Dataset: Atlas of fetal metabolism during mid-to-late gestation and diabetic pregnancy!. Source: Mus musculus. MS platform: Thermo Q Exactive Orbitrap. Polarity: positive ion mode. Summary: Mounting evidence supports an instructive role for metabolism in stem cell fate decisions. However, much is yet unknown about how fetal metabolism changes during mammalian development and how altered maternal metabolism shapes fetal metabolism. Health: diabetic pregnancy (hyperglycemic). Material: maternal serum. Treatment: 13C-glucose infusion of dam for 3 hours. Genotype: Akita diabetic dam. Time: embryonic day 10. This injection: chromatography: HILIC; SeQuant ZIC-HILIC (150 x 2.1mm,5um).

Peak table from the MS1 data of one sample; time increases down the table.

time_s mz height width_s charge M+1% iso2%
629 469.033 2.8e4 13 - - -
629 602.912 2.5e4 13 - - -
629 487.919 2.4e4 13 - - -
629 179.009 2.3e4 17 - - -
629 273.906 2.3e4 20 - - -
629 268.950 2.3e4 13 - - -
629 306.026 2.2e4 13 - - -
629 120.957 2.2e4 17 - - -
629 191.033 1.5e4 13 - - -
629 447.036 1.2e4 13 - - -
629 202.957 1.2e4 17 - - -
629 315.937 1.1e4 17 - - -
629 259.927 1.1e4 17 - - -
629 465.947 1.0e4 13 - - -
629 256.879 9.8e3 13 - - -
629 201.159 8.0e3 37 - - -
629 220.915 7.7e3 13 - - -
629 139.050 7.6e3 38 - - -
633 142.938 2.0e5 30 - - -
633 262.887 5.6e4 23 - - -
633 192.050 4.3e4 20 - - -
633 158.912 4.2e4 27 - - -
633 183.965 3.6e4 23 - - -
633 444.030 3.4e4 20 - - -
633 212.178 2.2e4 24 - - -
633 278.861 2.2e4 20 - - -
633 377.880 1.3e4 13 - - -
633 212.074 1.2e4 20 - - -
633 193.133 9.3e3 90 - - -
636 354.025 2.4e4 24 - - -
636 393.001 1.4e4 27 - - -
636 276.920 6.8e3 77 - - -
639 334.964 6.9e4 10 - - -
639 376.122 1.3e4 14 - - -
639 350.939 1.2e4 17 - - -
639 410.031 8.6e3 27 - - -
639 199.100 5.0e3 24 - - -
639 135.080 4.9e3 77 - - -
643 315.098 1.0e4 20 - - -
643 164.128 8.9e3 27 - - -
643 182.093 5.7e3 66 - - -
643 296.257 5.7e3 73 - - -
643 171.120 4.4e3 52 - - -
646 407.042 2.0e5 17 - - -
646 218.026 1.9e5 17 1 21 -
646 193.034 1.4e5 17 1 22 11
646 308.090 1.1e5 60 - - -
646 408.045 9.1e4 14 - - -
646 147.028 8.1e4 17 1 18 -
646 213.070 6.9e4 17 1 21 -
646 266.966 6.7e4 21 1 13 -
646 175.144 6.7e4 20 - - -
646 509.171 6.0e4 17 1 26 -
646 409.048 5.9e4 17 - - -
646 172.116 5.9e4 356 1 11 -
646 268.065 5.9e4 17 1 27 -
646 256.042 3.8e4 17 - - -
646 283.992 3.2e4 24 - - -
646 175.023 3.2e4 20 - - -
646 410.051 3.1e4 14 - - -
646 288.947 2.7e4 24 - - -
646 139.002 2.2e4 20 - - -
646 269.976 2.0e4 21 - - -
646 531.153 2.0e4 17 - - -
646 129.018 1.8e4 17 - - -
646 233.999 1.8e4 17 - - -
646 398.954 1.7e4 17 - - -
646 296.097 1.5e4 14 - - -
646 334.974 1.4e4 42 - - -
646 392.010 1.4e4 17 - - -
646 426.103 1.4e4 17 - - -
646 330.072 1.3e4 124 - - -
646 393.999 1.3e4 17 - - -
646 314.033 1.2e4 14 - - -
646 351.102 1.1e4 14 - - -
646 622.005 1.1e4 17 - - -
646 314.053 1.0e4 14 - - -
646 171.088 9.2e3 84 - - -
646 191.110 9.1e3 48 - - -
646 287.002 8.9e3 17 - - -
646 251.069 8.8e3 34 - - -
646 315.059 8.6e3 14 - - -
646 181.089 8.5e3 77 - - -
646 291.957 8.5e3 17 - - -
646 396.965 8.4e3 17 - - -
646 238.091 8.1e3 14 - - -
646 157.013 7.8e3 24 - - -
646 192.167 5.8e3 77 - - -
646 235.117 5.7e3 66 - - -
646 168.096 4.7e3 77 - - -
649 236.997 2.0e5 38 1 22 11
649 429.023 1.7e5 17 1 43 -
649 431.030 5.4e4 17 - - -
649 252.971 4.1e4 24 1 27 -
649 215.051 3.6e4 14 - - -
649 432.033 3.0e4 14 1 35 -
649 215.007 2.6e4 17 - - -
649 444.998 2.3e4 17 1 44 -
649 409.018 1.9e4 14 - - -
649 292.993 1.7e4 17 - - -
649 523.070 1.6e4 17 - - -
649 643.032 1.3e4 14 - - -
649 451.005 1.3e4 24 - - -
649 240.007 9.8e3 31 - - -
649 548.983 9.5e3 14 - - -
649 235.003 8.5e3 14 - - -
649 191.128 8.2e3 21 - - -
649 215.102 7.9e3 21 - - -
649 153.091 5.4e3 70 - - -
649 146.117 5.3e3 80 - - -
649 545.052 5.0e3 14 - - -
649 150.026 4.6e3 66 - - -
653 213.120 5.9e4 21 - - -
653 133.055 2.7e4 17 - - -
653 448.084 1.0e4 34 - - -
653 402.225 7.7e3 14 - - -
656 133.113 3.6e4 14 - - -
656 347.105 3.4e4 17 1 29 -
656 136.106 1.5e4 14 - - -
656 133.090 9.5e3 21 - - -
656 284.294 3.7e3 24 - - -
660 134.100 3.2e5 24 - - -
660 163.107 4.9e4 28 - - -
660 344.184 4.5e4 21 1 15 -
660 177.087 2.8e4 21 - - -
660 258.979 2.1e4 59 1 19 -
660 70.066 1.3e4 24 - - -
660 337.060 1.3e4 77 - - -
660 253.055 1.1e4 14 - - -
660 369.086 9.8e3 14 - - -
660 425.186 8.6e3 17 - - -
660 274.953 4.8e3 21 - - -
660 357.248 4.8e3 14 - - -
663 155.079 2.2e5 21 1 7 3
663 177.061 4.7e4 17 - - -
663 133.057 4.3e4 14 - - -
663 133.115 4.0e4 14 - - -
663 133.081 3.2e4 21 - - -
663 134.094 2.8e4 21 - - -
663 133.102 2.3e4 17 - - -
663 275.037 1.5e4 17 - - -
663 171.053 1.3e4 42 - - -
663 116.038 1.1e4 17 - - -
663 116.057 1.1e4 14 - - -
663 217.053 9.6e3 17 - - -
663 185.089 7.0e3 14 - - -
663 133.108 6.1e3 17 - - -
667 356.955 8.6e3 42 - - -
667 72.081 4.3e3 18 - - -
670 343.113 8.3e3 18 - - -
670 412.951 5.2e3 34 - - -
670 266.159 4.4e3 17 - - -
674 545.977 8.0e3 18 - - -
674 264.052 6.8e3 14 - - -
674 218.149 6.7e3 21 - - -
674 435.037 3.6e3 14 - - -
677 189.134 1.5e5 25 1 7 -
677 523.996 3.3e4 21 - - -
681 196.117 6.5e4 32 1 7 -
681 404.173 5.4e4 35 1 21 -
681 161.149 4.2e4 21 - - -
681 161.122 2.4e4 18 - - -
681 375.136 1.7e4 21 - - -
681 161.137 8.8e3 18 - - -
681 359.042 3.9e3 28 - - -
684 183.110 2.5e5 21 1 7 -
684 205.092 8.4e4 21 - - -
684 372.215 5.5e4 21 1 15 -
684 281.086 4.6e4 21 - - -
684 162.125 3.4e4 21 - - -
684 144.102 2.7e4 28 - - -
684 303.068 2.3e4 21 - - -
684 205.118 1.5e4 25 - - -
684 199.084 1.5e4 25 - - -
684 245.084 1.4e4 21 - - -
684 221.066 9.1e3 18 - - -
684 359.063 8.9e3 18 - - -
684 116.107 7.3e3 46 - - -
684 492.987 6.3e3 53 - - -
684 212.115 6.2e3 28 - - -
684 397.118 5.7e3 14 - - -
684 325.050 5.6e3 14 - - -
684 185.153 5.2e3 73 - - -
684 91.054 4.6e3 66 - - -
684 117.066 4.4e3 49 - - -
684 151.086 4.3e3 49 - - -
684 331.172 4.0e3 21 - - -
684 236.112 3.9e3 35 - - -
684 83.061 3.8e3 32 - - -
684 212.078 3.7e3 28 - - -
688 161.073 4.5e4 14 - - -
688 177.076 6.0e3 32 - - -
688 157.170 4.5e3 46 - - -
688 208.088 4.5e3 32 - - -
688 164.920 4.4e3 32 - - -
688 220.177 4.0e3 39 - - -
688 163.075 3.9e3 46 - - -
688 418.891 3.6e3 28 - - -
688 89.071 3.6e3 25 - - -
691 250.037 3.2e4 21 1 17 -
